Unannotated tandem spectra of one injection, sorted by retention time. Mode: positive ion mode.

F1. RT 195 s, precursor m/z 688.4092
(282.1633;120);(300.1823;95)
(343.2279;142);(354.2721;368)
(357.2532;99);(395.2577;190)
(413.2682;100);(467.3557;174)
(470.3333;209);(508.3249;99)
(624.4065;113);(625.4116;104)
(659.3535;94);(688.4065;999)

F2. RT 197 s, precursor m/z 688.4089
(244.1353;98);(279.1685;128)
(282.1674;141);(284.1480;187)
(300.1733;193);(306.1789;93)
(354.2707;181);(357.2487;109)
(395.2483;220);(470.3321;190)
(508.3333;169);(529.3730;94)
(624.4124;145);(688.4041;999)

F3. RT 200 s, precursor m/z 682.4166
(164.0668;96);(178.0951;99)
(250.1802;169);(277.0611;92)
(285.1125;90);(326.6567;92)
(364.2672;125);(390.9289;90)
(504.3080;142);(646.3904;89)
(651.1963;92);(669.9174;89)
(680.3828;120);(682.4171;999)

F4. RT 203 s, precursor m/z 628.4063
(135.0795;88);(172.1445;84)
(226.1422;172);(259.1113;108)
(301.1810;138);(339.2206;112)
(341.6962;86);(374.4489;86)
(383.2617;88);(452.3137;108)
(503.1979;91);(517.5903;88)
(609.2621;105);(628.4044;999)

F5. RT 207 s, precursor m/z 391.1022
(125.0601;111);(140.0526;453)
(142.0489;71);(149.0233;89)
(235.0317;77);(322.6978;71)
(337.1099;90);(355.1257;115)
(357.1257;69);(373.0893;144)
(375.0875;184);(376.0995;78)
(389.2558;124);(391.1006;999)

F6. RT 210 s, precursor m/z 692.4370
(167.1067;59);(256.9502;64)
(270.1842;67);(316.1207;58)
(383.2422;62);(397.2780;53)
(408.9498;57);(445.0590;53)
(456.8547;60);(587.1006;59)
(667.7552;58);(690.3408;58)
(690.4114;120);(692.4319;999)

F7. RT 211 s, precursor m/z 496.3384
(270.1723;373);(271.1719;106)
(338.7265;58);(383.2528;343)
(420.6560;65);(449.6517;65)
(457.1910;59);(474.2459;59)
(478.3314;61);(493.3444;73)
(494.1582;66);(494.2374;999)
(494.3437;62);(496.3369;821)

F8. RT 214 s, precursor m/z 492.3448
(176.0797;65);(196.1344;78)
(264.1571;98);(266.1746;230)
(267.1834;103);(288.9242;65)
(303.1932;65);(310.2461;68)
(357.2062;92);(379.2602;202)
(446.1391;68);(453.7041;73)
(490.3274;117);(492.3470;999)

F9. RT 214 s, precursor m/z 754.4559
(192.1358;106);(250.1687;102)
(284.1479;154);(305.2164;108)
(319.2370;181);(382.2172;115)
(384.1548;111);(396.2215;313)
(458.2344;104);(509.3074;300)
(510.3090;146);(676.4428;111)
(682.3860;106);(754.4495;999)

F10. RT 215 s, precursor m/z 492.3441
(120.0567;223);(158.9628;223)
(196.1359;377);(240.1781;227)
(266.1744;522);(332.2490;313)
(351.6609;223);(379.2587;436)
(379.3796;213);(403.2550;213)
(422.1558;223);(486.8636;218)
(490.3302;218);(492.3367;999)

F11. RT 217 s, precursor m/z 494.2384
(179.1219;29);(196.1372;32)
(266.1768;54);(267.1703;28)
(288.9247;37);(290.2198;28)
(307.1898;28);(361.7760;28)
(378.2252;27);(388.2068;27)
(414.2608;42);(447.0518;27)
(492.3404;65);(494.2365;999)

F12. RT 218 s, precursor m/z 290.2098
(99.0296;41);(101.9343;39)
(135.0079;46);(140.0507;69)
(146.1195;41);(160.1328;100)
(183.0657;50);(201.0932;37)
(214.7488;39);(220.9350;66)
(222.0310;46);(260.1087;47)
(273.2144;37);(290.2099;999)

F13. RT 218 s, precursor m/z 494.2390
(108.0599;53);(110.1032;66)
(140.0491;57);(213.1652;55)
(238.1773;56);(247.1421;89)
(266.1783;132);(302.1387;65)
(313.0568;55);(392.9462;56)
(409.2157;56);(490.3123;94)
(492.3487;112);(494.2382;999)

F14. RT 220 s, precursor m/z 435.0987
(111.1205;110);(204.0532;120)
(226.1714;130);(258.1992;306)
(289.1545;138);(305.2255;97)
(337.1635;145);(355.1815;120)
(374.2258;94);(399.1218;250)
(401.1225;114);(433.1196;130)
(433.2273;123);(435.1001;999)

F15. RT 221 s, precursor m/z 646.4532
(140.1080;68);(183.0765;77)
(254.1123;73);(290.2137;176)
(298.1791;197);(341.6962;70)
(353.2389;163);(361.2459;66)
(372.1226;73);(437.0965;73)
(466.3321;79);(643.1660;69)
(644.4246;69);(646.4515;999)

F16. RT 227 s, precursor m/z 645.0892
(222.0152;178);(366.0902;165)
(410.0790;450);(412.0807;125)
(437.1874;84);(609.1085;148)
(610.1121;83);(610.1248;97)
(612.1070;98);(641.2946;104)
(642.2997;107);(642.4251;115)
(643.4352;107);(645.0867;999)

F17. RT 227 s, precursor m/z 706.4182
(240.1377;160);(283.1437;139)
(290.2087;211);(291.2072;132)
(396.2213;220);(437.1925;999)
(438.1964;481);(509.3098;110)
(530.3418;101);(540.3524;112)
(614.8854;103);(622.3530;719)
(623.3603;135);(706.4158;590)

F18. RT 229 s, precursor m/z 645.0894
(222.0223;120);(366.0952;85)
(410.0818;439);(411.0840;82)
(412.0818;68);(565.1349;103)
(609.1086;254);(610.1110;95)
(641.2951;193);(642.3015;124)
(642.4200;164);(643.2975;69)
(643.4232;119);(645.0861;999)

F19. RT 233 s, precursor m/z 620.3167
(134.0946;296);(135.0796;181)
(143.0635;104);(182.0260;409)
(200.0346;106);(206.0683;110)
(206.1203;332);(216.1006;999)
(217.1089;192);(225.1617;104)
(234.1137;234);(404.2228;206)
(591.3208;225);(620.3077;282)

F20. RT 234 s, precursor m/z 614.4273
(140.0609;38);(180.1395;37)
(192.0942;25);(208.1312;45)
(216.1012;52);(234.1131;56)
(321.2169;126);(434.3026;75)
(435.3057;27);(456.3131;40)
(591.3273;28);(596.4126;25)
(611.1168;29);(614.4250;999)

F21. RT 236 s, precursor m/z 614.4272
(134.0964;28);(137.0506;21)
(185.8945;24);(216.1000;62)
(219.0285;22);(266.1815;38)
(292.1454;24);(343.2322;22)
(368.1834;21);(385.2478;32)
(404.2159;37);(411.1923;30)
(588.1913;23);(614.4242;999)

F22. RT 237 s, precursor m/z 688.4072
(182.1204;261);(253.1839;246)
(268.1856;246);(280.1523;324)
(284.1825;387);(356.2102;246)
(394.2411;371);(397.2676;251)
(506.3363;622);(507.3156;570)
(508.3189;256);(510.3504;246)
(685.3473;518);(688.4048;999)

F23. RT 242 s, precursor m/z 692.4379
(202.1302;32);(226.9541;69)
(314.2057;33);(377.1651;32)
(397.2703;69);(399.1963;36)
(510.3537;54);(539.1366;37)
(540.3443;32);(550.2612;33)
(688.3708;40);(689.4039;50)
(690.4212;663);(692.4340;999)

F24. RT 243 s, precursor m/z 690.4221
(226.9513;41);(284.1830;99)
(285.1850;57);(388.2461;29)
(397.2719;124);(398.2671;38)
(443.0087;30);(510.3510;99)
(511.3504;35);(575.8233;30)
(618.9196;34);(687.4371;31)
(688.4077;35);(690.4200;999)

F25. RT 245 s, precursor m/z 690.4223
(226.9513;35);(284.1859;81)
(330.1193;35);(397.2752;139)
(398.2771;66);(437.1719;44)
(508.3279;40);(510.3567;72)
(511.3546;62);(570.3727;43)
(648.6902;38);(687.4130;45)
(688.3983;55);(690.4180;999)

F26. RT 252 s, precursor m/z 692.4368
(163.0767;76);(247.1274;76)
(265.1175;86);(492.8496;85)
(521.2011;86);(569.3508;79)
(586.3950;231);(587.3998;219)
(588.3940;145);(625.4175;78)
(660.2065;90);(676.2892;78)
(690.4226;480);(692.4337;999)

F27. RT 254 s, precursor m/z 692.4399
(226.9483;77);(284.1423;90)
(298.1874;92);(320.0754;84)
(422.7572;77);(443.7547;72)
(525.0115;78);(533.1050;83)
(586.3885;254);(587.4030;173)
(613.1204;81);(673.7300;77)
(690.4203;222);(692.4322;999)

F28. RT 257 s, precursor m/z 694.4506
(192.9365;80);(241.2001;80)
(315.2334;72);(354.0722;81)
(434.0936;86);(445.1098;87)
(456.2682;73);(488.8504;73)
(497.8685;80);(586.3934;121)
(595.1464;81);(595.2015;80)
(692.4387;407);(694.4457;999)

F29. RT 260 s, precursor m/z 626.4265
(285.9362;35);(289.2302;36)
(332.8364;33);(348.2277;33)
(349.1754;33);(379.2531;50)
(401.2426;35);(411.0936;37)
(574.3524;33);(591.0855;41)
(623.2075;33);(623.2829;56)
(624.4117;184);(626.4236;999)

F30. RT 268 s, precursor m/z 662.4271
(342.1821;51);(344.6902;69)
(416.8643;60);(438.6792;52)
(447.0937;54);(476.9196;53)
(494.2290;53);(506.9105;53)
(515.3878;52);(569.7260;51)
(577.7970;63);(579.9758;62)
(592.8195;63);(662.4235;999)

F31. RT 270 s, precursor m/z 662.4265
(147.9973;49);(195.0654;44)
(259.1435;44);(270.1184;50)
(310.1514;49);(314.1812;46)
(427.2661;109);(432.9208;50)
(569.7213;45);(578.8357;51)
(623.6917;51);(635.2762;48)
(660.4031;61);(662.4244;999)

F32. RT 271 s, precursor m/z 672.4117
(172.0935;32);(180.8708;36)
(197.1652;49);(198.1687;32)
(225.1599;51);(226.9571;32)
(250.1803;191);(325.8981;33)
(409.2760;32);(492.3458;79)
(652.4390;49);(653.4323;46)
(656.3002;37);(672.4078;999)

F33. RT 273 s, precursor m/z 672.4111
(212.8660;33);(226.1574;43)
(250.1817;38);(338.2414;52)
(379.2569;40);(381.2637;33)
(427.2706;59);(428.2683;44)
(490.3268;33);(492.3304;39)
(494.3503;50);(652.4491;61)
(653.4407;57);(672.4069;999)

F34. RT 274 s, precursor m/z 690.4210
(179.1220;93);(193.0915;85)
(196.1329;104);(222.1854;96)
(293.1567;83);(395.2487;138)
(405.8531;83);(427.2690;119)
(471.8050;83);(508.3265;96)
(662.4223;363);(663.4288;127)
(664.4457;85);(690.4158;999)

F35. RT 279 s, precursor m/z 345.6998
(155.0675;105);(186.0955;91)
(211.0755;95);(229.1153;93)
(238.1350;87);(241.0272;103)
(252.1463;150);(254.1317;98)
(258.0748;89);(316.6628;89)
(342.7129;89);(343.2146;96)
(343.7004;141);(345.7001;999)

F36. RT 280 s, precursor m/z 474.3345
(133.0610;94);(135.0810;317)
(196.1342;122);(220.1726;129)
(233.1182;61);(248.1650;999)
(249.1671;192);(250.1830;91)
(282.1430;63);(311.1584;62)
(320.1858;60);(346.2037;112)
(361.2491;292);(474.3349;744)

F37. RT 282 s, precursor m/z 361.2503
(91.0542;102);(133.0379;112)
(220.1721;426);(226.9512;105)
(248.1635;772);(249.1668;184)
(250.1794;140);(265.1694;90)
(317.1799;97);(319.6627;165)
(338.1957;87);(339.2067;102)
(345.6554;95);(361.2476;999)

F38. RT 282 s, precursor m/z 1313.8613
(662.4272;999);(663.4254;558)
(664.4278;109);(674.4243;241)
(675.4227;131)

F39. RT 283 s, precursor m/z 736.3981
(346.2076;117);(398.1316;86)
(430.2375;82);(483.2341;84)
(562.3395;97);(655.4850;109)
(672.3976;84);(674.4344;109)
(675.4314;111);(690.3896;999)
(691.3818;253);(708.4100;89)
(728.3870;87);(736.4012;224)

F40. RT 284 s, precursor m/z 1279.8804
(628.4395;288);(629.4448;95)
(630.4504;45);(674.4235;999)
(675.4285;474);(676.4360;154)

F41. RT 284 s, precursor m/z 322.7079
(149.0403;59);(167.1378;85)
(174.0416;59);(196.1332;64)
(213.1624;62);(223.1209;59)
(239.1399;71);(241.1353;54)
(242.1408;64);(244.1207;65)
(250.1789;133);(294.1800;53)
(310.1376;53);(322.7056;999)

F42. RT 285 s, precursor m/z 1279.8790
(628.4402;345);(629.4465;116)
(630.4479;46);(674.4255;999)
(675.4269;399);(676.4313;115)

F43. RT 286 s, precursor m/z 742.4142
(353.1518;78);(403.1273;78)
(412.8638;84);(472.3241;82)
(645.7133;103);(673.4153;78)
(674.4239;999);(675.2693;86)
(675.4241;696);(676.4257;101)
(694.3616;154);(696.4041;113)
(697.4279;94);(704.7179;78)

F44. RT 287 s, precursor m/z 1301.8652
(628.4423;119);(629.4406;81)
(630.4533;93);(641.4772;55)
(644.4163;53);(650.4050;83)
(662.4274;999);(663.4291;477)
(664.4310;170);(671.4136;82)
(671.9131;81);(674.4257;120)
(675.4321;105);(694.4320;96)

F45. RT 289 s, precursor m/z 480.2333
(197.1501;43);(250.1781;120)
(251.1797;85);(252.1854;53)
(341.6888;50);(345.7005;39)
(346.2002;55);(363.2665;50)
(421.1745;39);(421.5136;50)
(423.8910;53);(477.3460;120)
(478.2326;999);(480.2316;161)

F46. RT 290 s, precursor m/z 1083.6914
(478.2307;610);(479.2386;222)
(480.2320;181);(481.1447;38)
(481.2317;106);(482.2353;46)
(628.4396;999);(629.4416;493)
(629.5146;35);(630.2495;33)
(630.4435;92);(631.4409;33)
(674.4249;80);(676.3990;49)

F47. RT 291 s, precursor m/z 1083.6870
(478.2330;612);(479.2350;179)
(480.2316;262);(481.2330;88)
(628.4405;999);(629.4413;579)
(630.4426;104)

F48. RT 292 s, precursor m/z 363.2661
(220.1667;101);(222.1853;91)
(248.1682;78);(250.1798;999)
(251.1844;114);(252.1887;58)
(322.7068;315);(323.2060;140)
(323.7053;67);(345.6971;213)
(346.2009;59);(355.2083;72)
(361.2455;175);(363.2645;983)

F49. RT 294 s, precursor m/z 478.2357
(49.0561;8);(196.1307;12)
(222.1861;12);(249.1709;11)
(250.1811;108);(251.1875;36)
(306.2805;8);(363.2617;34)
(364.2701;10);(414.2766;9)
(429.1943;9);(475.3488;11)
(476.3509;152);(478.2339;999)

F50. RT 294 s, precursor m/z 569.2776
(156.9420;90);(210.1427;71)
(231.0869;94);(255.9500;73)
(257.9535;74);(275.1599;81)
(321.2839;71);(339.6985;87)
(370.1201;71);(404.1733;105)
(430.9154;97);(441.1554;73)
(487.7736;85);(569.2758;999)

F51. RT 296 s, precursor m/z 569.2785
(217.0828;60);(284.0753;54)
(339.6909;66);(348.0947;57)
(359.3613;72);(404.1647;55)
(405.1799;55);(448.3365;56)
(461.7178;55);(487.2327;64)
(504.3109;62);(537.6042;57)
(552.6455;57);(569.2764;999)

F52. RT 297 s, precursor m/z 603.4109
(135.1167;54);(222.1851;203)
(232.1679;51);(250.1806;999)
(251.1821;106);(333.1565;46)
(355.1142;43);(363.2651;580)
(364.2662;188);(476.3474;186)
(477.3476;50);(589.4379;157)
(590.4344;46);(603.4086;156)

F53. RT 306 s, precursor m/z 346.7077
(98.0141;75);(177.0820;67)
(197.0888;70);(199.0691;73)
(200.0757;84);(251.1611;69)
(256.1311;63);(275.1364;62)
(294.1730;78);(303.6768;70)
(306.1198;71);(337.1863;98)
(345.1202;86);(346.7065;999)

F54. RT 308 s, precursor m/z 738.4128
(263.1248;107);(319.1693;139)
(346.7030;84);(369.0191;95)
(432.2483;145);(585.4956;88)
(608.3469;128);(675.3796;122)
(676.4390;212);(692.4025;999)
(693.4115;560);(694.3982;130)
(736.4061;103);(738.4124;698)

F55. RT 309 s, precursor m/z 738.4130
(259.1081;71);(432.2477;82)
(450.2741;90);(599.7836;79)
(646.6988;73);(674.4078;86)
(676.4483;107);(677.4431;118)
(692.4032;999);(692.5054;120)
(693.4095;487);(694.4151;148)
(698.4200;75);(738.4111;768)

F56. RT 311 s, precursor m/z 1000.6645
(346.7072;61);(673.4333;999)
(673.9348;681);(674.4347;312)
(674.9365;80);(675.4330;44)

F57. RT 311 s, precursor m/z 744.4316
(163.1096;57);(250.1847;98)
(250.2312;57);(275.1428;57)
(676.4388;999);(676.5514;58)
(677.4436;670);(678.4488;137)
(679.4433;66);(692.4277;58)
(698.4171;198);(699.4544;72)
(724.4192;75);(744.4244;80)

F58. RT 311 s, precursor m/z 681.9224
(250.1779;42);(354.6939;135)
(355.1941;79);(677.4456;92)
(678.4468;999);(679.4481;368)
(681.9189;68)

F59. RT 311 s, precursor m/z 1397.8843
(676.4398;999);(677.4421;466)
(678.4443;106);(692.4073;94)
(693.4094;103);(694.4117;44)
(698.4207;80);(738.4078;97)
(739.4109;152);(740.4163;51)
(744.4268;431);(745.4303;191)
(746.4310;52)

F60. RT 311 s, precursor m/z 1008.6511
(250.1792;176);(353.6923;121)
(354.6924;789);(355.1924;166)
(355.6943;160);(363.2640;174)
(476.3463;176);(681.4188;999)
(681.9232;841);(682.4264;490)
(682.9218;236);(683.4227;96)
(685.9168;95);(708.3715;108)

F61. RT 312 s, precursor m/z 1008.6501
(250.1811;211);(354.6918;720)
(355.1961;312);(363.2624;118)
(477.3565;157);(677.4329;108)
(680.4175;127);(681.4162;999)
(681.9198;795);(682.4204;424)
(682.9225;231);(683.4214;172)
(708.3776;182);(709.3873;119)

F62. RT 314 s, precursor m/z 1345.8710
(251.1829;46);(340.2115;35)
(362.7100;35);(676.4419;39)
(689.4242;44);(692.4146;999)
(693.4165;479);(694.4111;201)
(695.4152;68);(698.4166;54)

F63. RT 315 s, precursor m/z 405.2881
(105.0664;63);(108.1011;79)
(114.0906;221);(142.0878;999)
(143.0873;105);(179.1185;82)
(227.1759;457);(228.1790;56)
(292.1996;74);(303.1752;82)
(347.2068;95);(388.2451;74)
(389.2654;67);(405.2838;98)

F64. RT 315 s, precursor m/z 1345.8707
(362.7131;40);(363.2090;41)
(578.8657;30);(676.4417;36)
(680.9174;38);(689.4283;37)
(692.4131;999);(693.4161;451)
(694.4150;124);(695.4161;55)
(698.4234;49)

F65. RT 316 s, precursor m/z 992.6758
(250.2096;53);(338.7170;198)
(341.1230;70);(665.4435;592)
(665.6904;53);(665.8841;56)
(665.9458;999);(666.4473;301)
(666.6031;58);(666.9473;278)
(667.4476;160);(673.4332;326)
(673.9297;160);(676.4161;125)

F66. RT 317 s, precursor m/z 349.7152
(189.1132;37);(196.1356;44)
(253.1650;111);(269.1808;36)
(282.1531;47);(289.1597;49)
(304.6732;50);(319.1635;37)
(340.2207;65);(346.7054;327)
(347.2086;999);(347.7092;496)
(348.2132;74);(349.7174;60)

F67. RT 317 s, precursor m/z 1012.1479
(250.1821;180);(354.6948;999)
(355.1943;293);(355.6910;157)
(363.2638;193);(476.3499;134)
(681.4222;802);(681.9204;931)
(682.4208;739);(682.9186;321)
(683.4216;183);(683.9185;107)
(684.9151;145);(710.3820;110)

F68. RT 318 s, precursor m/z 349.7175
(158.0533;46);(196.1317;40)
(199.1125;30);(222.1825;35)
(225.1375;30);(242.1095;33)
(320.1623;33);(339.7160;60)
(346.7065;491);(347.2083;999)
(347.7086;378);(348.1734;45)
(348.2057;82);(349.7173;115)

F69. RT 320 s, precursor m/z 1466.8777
(676.4393;999);(677.4426;319)
(678.4491;168);(692.4062;48)
(761.3915;52);(762.3637;84)
(806.4079;62);(807.4106;61)
(810.9526;50);(812.4116;289)
(813.4152;145);(819.3738;52)
(852.5637;52);(1419.8813;47)

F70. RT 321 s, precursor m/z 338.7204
(206.1112;102);(220.1253;57)
(222.1882;64);(232.1285;52)
(250.1761;131);(264.2531;61)
(269.1609;53);(279.2053;72)
(281.1488;50);(286.1822;52)
(300.6738;73);(305.1943;58)
(321.2549;56);(338.7170;999)

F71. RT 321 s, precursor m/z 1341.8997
(501.9000;61);(662.4267;335)
(676.4405;999);(677.4450;461)
(678.4406;111);(688.4395;647)
(689.4406;351);(691.4032;79)
(692.4185;505);(693.4205;296)
(694.3884;72);(694.4194;81)
(694.4587;128);(695.4229;61)

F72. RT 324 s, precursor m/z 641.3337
(193.1385;73);(195.1130;163)
(200.0682;76);(250.1817;231)
(363.2586;261);(364.2668;186)
(372.1614;83);(393.2859;86)
(438.2388;99);(476.3459;120)
(637.4399;113);(638.4374;88)
(639.4236;100);(641.3325;999)

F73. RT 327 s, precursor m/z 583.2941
(156.1423;54);(169.1636;75)
(184.1088;58);(287.1222;61)
(298.1734;59);(360.2480;52)
(370.9411;55);(388.6577;67)
(439.9056;57);(506.8836;54)
(513.2484;59);(530.1218;55)
(581.3653;926);(583.2913;999)

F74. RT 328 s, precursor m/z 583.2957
(201.0993;11);(205.0096;9)
(224.1766;10);(246.1555;11)
(339.2651;10);(344.1361;9)
(345.1272;9);(353.1289;12)
(418.1741;26);(439.2129;9)
(480.8786;9);(497.2627;13)
(581.3638;144);(583.2919;999)

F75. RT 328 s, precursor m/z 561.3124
(66.9538;76);(100.1398;67)
(168.1039;73);(182.1187;107)
(224.1656;999);(225.1656;308)
(233.0718;120);(242.1748;162)
(250.1024;105);(340.1675;77)
(377.1976;88);(417.1529;80)
(459.9869;73);(561.3100;791)

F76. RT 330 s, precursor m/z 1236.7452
(583.2918;999);(584.2944;195)
(584.3833;34);(585.2896;123)
(600.2757;34);(674.3990;216)
(675.3972;39);(676.4391;438)
(677.4378;219);(678.4565;60)
(679.4463;33);(688.4277;31)

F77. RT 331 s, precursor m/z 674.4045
(161.0697;15);(178.1241;16)
(186.0706;16);(231.1194;16)
(244.1668;25);(250.1796;27)
(303.2012;18);(347.2031;15)
(386.2869;14);(401.1387;16)
(427.2724;15);(623.7005;15)
(672.3993;24);(674.4012;999)

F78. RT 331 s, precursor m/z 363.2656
(158.9650;38);(250.1805;76)
(255.1124;32);(361.2349;999)
(363.2657;131)

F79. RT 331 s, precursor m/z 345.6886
(93.0770;135);(182.0904;96)
(197.1107;86);(206.1022;91)
(216.1332;94);(228.1063;87)
(244.1294;92);(257.1317;128)
(278.1615;106);(286.3096;92)
(309.1457;91);(325.6857;91)
(343.2144;155);(345.6844;999)

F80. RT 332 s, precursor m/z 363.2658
(250.1794;61);(361.2357;999)
(363.2630;113)

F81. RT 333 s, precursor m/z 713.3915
(140.0537;36);(258.9927;42)
(321.1667;42);(326.1387;36)
(340.1673;37);(345.1791;124)
(379.2162;42);(411.8607;48)
(416.2191;69);(417.2200;42)
(426.1928;64);(494.2622;37)
(616.8310;44);(713.3854;999)

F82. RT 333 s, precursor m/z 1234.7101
(583.2916;999);(584.2941;359)
(585.2934;83);(586.2951;56)
(674.3993;218);(675.3997;55)
(676.4270;121);(677.4410;141)

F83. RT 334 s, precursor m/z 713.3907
(121.0640;27);(320.1602;39)
(321.1708;30);(329.1071;29)
(345.1775;61);(346.1862;37)
(363.2038;41);(410.2063;26)
(412.2204;27);(416.2104;48)
(417.2153;37);(562.9433;28)
(674.3958;28);(713.3872;999)

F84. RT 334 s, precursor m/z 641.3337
(156.0826;110);(157.1237;108)
(195.1111;349);(200.0663;159)
(233.1817;112);(349.2664;110)
(380.1651;136);(411.2471;162)
(438.2241;155);(438.2664;159)
(441.4680;116);(496.3815;120)
(596.6731;110);(641.3304;999)

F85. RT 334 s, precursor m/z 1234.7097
(583.2931;999);(584.2919;321)
(585.2985;106);(586.2889;48)
(641.3652;36);(670.1591;38)
(674.3995;290);(674.4725;35)
(675.4044;104);(676.4312;194)
(677.4265;153);(678.4273;34)
(864.8991;35);(1136.5107;37)

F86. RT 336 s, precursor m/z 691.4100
(133.9692;117);(134.0973;999)
(135.1004;212);(238.1422;215)
(270.1817;110);(298.1804;854)
(299.1818;124);(323.1999;163)
(363.2498;102);(369.2154;115)
(441.2395;107);(454.2683;705)
(455.2711;471);(495.1807;102)

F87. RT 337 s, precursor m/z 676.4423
(107.0938;27);(123.0672;24)
(140.0538;24);(170.1097;24)
(201.0677;25);(285.1964;25)
(290.1823;25);(397.2384;24)
(612.3464;29);(623.2939;25)
(627.8387;31);(674.4030;424)
(674.5078;32);(676.4409;999)

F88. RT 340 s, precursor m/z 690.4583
(134.0986;120);(251.1816;50)
(298.1816;169);(299.1802;60)
(309.2305;40);(323.2007;86)
(369.1727;40);(454.2682;263)
(455.2765;67);(492.8677;41)
(589.7325;42);(662.4396;57)
(688.4319;63);(690.4574;999)

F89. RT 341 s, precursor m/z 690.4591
(222.1850;25);(250.1832;26)
(251.1903;21);(283.1400;25)
(328.1567;26);(399.2735;31)
(441.2885;52);(454.2650;23)
(464.3043;18);(566.9128;18)
(662.4194;21);(677.8224;22)
(688.4227;23);(690.4575;999)

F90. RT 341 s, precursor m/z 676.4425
(131.0893;54);(171.1159;57)
(183.0697;61);(190.1244;62)
(194.0800;77);(196.0759;61)
(303.2019;57);(337.1003;54)
(428.2666;89);(540.5845;55)
(632.1302;54);(658.3213;64)
(674.4166;108);(676.4399;999)

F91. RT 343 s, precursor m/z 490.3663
(192.8508;96);(211.1562;88)
(250.1796;843);(251.1874;238)
(276.2765;88);(289.1526;100)
(363.2608;237);(365.1490;135)
(377.2787;133);(377.3160;93)
(457.3017;91);(459.1678;93)
(482.1976;88);(490.3629;999)

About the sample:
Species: Cyanobacteria
Instrument: maXis
Preparation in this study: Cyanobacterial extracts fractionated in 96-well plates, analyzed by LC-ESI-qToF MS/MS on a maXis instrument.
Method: LC-ESI-qToF MS/MS, maXis
Project: Cyanobacteria
Repository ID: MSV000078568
